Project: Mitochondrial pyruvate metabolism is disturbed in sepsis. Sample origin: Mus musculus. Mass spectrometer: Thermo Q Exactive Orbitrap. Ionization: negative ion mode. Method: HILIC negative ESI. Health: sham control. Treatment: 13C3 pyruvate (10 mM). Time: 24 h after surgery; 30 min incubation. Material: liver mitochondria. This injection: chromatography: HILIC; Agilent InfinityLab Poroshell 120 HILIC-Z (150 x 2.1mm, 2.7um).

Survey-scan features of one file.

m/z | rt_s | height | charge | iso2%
87.045 | 1959 | 1.6e7 | - | -
115.921 | 1960 | 3.3e7 | - | -
212.074 | 1968 | 7.6e7 | - | -
115.921 | 1972 | 3.4e7 | - | -
130.944 | 1972 | 2.0e7 | - | -
115.921 | 1983 | 3.3e7 | - | -
283.263 | 1985 | 8.6e7 | - | -
130.944 | 1989 | 1.8e7 | - | -
115.921 | 1990 | 3.2e7 | - | -
574.451 | 1991 | 2.1e7 | - | -
283.263 | 1993 | 4.1e8 | 1 | 2
115.921 | 1994 | 3.2e7 | - | -
212.074 | 1998 | 8.0e7 | 1 | -
115.921 | 1998 | 3.6e7 | - | -
865.498 | 2004 | 3.9e7 | 1 | 16
115.921 | 2007 | 2.9e7 | - | -
212.074 | 2008 | 7.8e7 | - | -
817.499 | 2011 | 5.2e7 | 1 | -
115.921 | 2015 | 2.5e7 | - | -
212.074 | 2019 | 7.5e7 | - | -
115.921 | 2020 | 2.5e7 | - | -
115.921 | 2028 | 2.3e7 | - | -
115.921 | 2030 | 2.2e7 | - | -
115.921 | 2031 | 2.3e7 | - | -
212.075 | 2032 | 7.4e7 | - | -
115.921 | 2037 | 2.3e7 | - | -
87.045 | 2038 | 1.6e7 | - | -
87.045 | 2045 | 1.6e7 | - | -
212.074 | 2046 | 7.1e7 | - | -
115.921 | 2048 | 2.4e7 | - | -
87.045 | 2051 | 1.6e7 | - | -
141.017 | 2052 | 1.7e7 | - | -
141.017 | 2055 | 2.0e7 | - | -
141.017 | 2059 | 2.6e7 | - | -
141.017 | 2064 | 3.8e7 | - | -
115.921 | 2064 | 2.0e7 | - | -
141.017 | 2069 | 4.9e7 | - | -
115.921 | 2070 | 2.1e7 | - | -
141.017 | 2071 | 7.2e7 | - | -
115.921 | 2073 | 1.7e7 | - | -
141.017 | 2074 | 9.4e7 | - | -
115.921 | 2077 | 1.6e7 | - | -
141.017 | 2078 | 1.3e8 | - | -
223.019 | 2081 | 2.4e7 | - | -
141.017 | 2081 | 1.4e8 | 1 | -
305.021 | 2082 | 2.6e7 | - | -
115.921 | 2082 | 1.6e7 | - | -
141.017 | 2088 | 1.3e8 | - | -
115.921 | 2097 | 1.7e7 | - | -
201.025 | 2105 | 2.0e7 | 1 | -
115.921 | 2105 | 1.8e7 | - | -
141.017 | 2113 | 3.7e7 | - | -
217.002 | 2116 | 3.1e7 | - | -
141.017 | 2135 | 2.7e7 | - | -
141.017 | 2152 | 2.0e7 | - | -
141.017 | 2153 | 2.2e7 | - | -
141.017 | 2155 | 2.1e7 | - | -
115.921 | 2163 | 1.7e7 | - | -
141.017 | 2169 | 1.7e7 | - | -
141.017 | 2180 | 1.7e7 | - | -
